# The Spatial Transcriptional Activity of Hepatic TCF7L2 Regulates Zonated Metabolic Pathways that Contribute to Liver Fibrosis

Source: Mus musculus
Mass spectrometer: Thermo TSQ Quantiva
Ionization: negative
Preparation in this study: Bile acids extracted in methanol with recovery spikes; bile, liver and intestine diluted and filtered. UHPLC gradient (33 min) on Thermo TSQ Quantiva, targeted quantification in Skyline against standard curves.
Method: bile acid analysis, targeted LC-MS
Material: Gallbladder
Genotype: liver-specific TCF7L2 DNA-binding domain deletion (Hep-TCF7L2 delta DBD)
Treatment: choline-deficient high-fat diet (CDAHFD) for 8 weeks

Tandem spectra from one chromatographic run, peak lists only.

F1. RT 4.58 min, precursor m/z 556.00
m/z (Th): 556.0000
RelativeIntensity: 1.00

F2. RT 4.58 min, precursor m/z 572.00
m/z (Th): 572.0000
RelativeIntensity: 1.00

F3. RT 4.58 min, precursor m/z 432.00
m/z (Th): 432.0000
RelativeIntensity: 1.00

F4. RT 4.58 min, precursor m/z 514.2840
m/z (Th): 514.2840
RelativeIntensity: 1.00

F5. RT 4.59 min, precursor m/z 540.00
m/z (Th): 540.0000
RelativeIntensity: 1.00

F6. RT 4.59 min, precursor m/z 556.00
m/z (Th): 556.0000
RelativeIntensity: 1.00

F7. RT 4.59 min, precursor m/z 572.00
m/z (Th): 572.0000
RelativeIntensity: 1.00

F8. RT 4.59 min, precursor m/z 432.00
m/z (Th): 432.0000
RelativeIntensity: 1.00

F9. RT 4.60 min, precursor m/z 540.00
m/z (Th): 540.0000
RelativeIntensity: 1.00

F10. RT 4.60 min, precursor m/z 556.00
m/z (Th): 556.0000
RelativeIntensity: 1.00

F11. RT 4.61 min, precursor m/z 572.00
m/z (Th): 572.0000
RelativeIntensity: 1.00

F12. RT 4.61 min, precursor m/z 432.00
m/z (Th): 432.0000
RelativeIntensity: 1.00
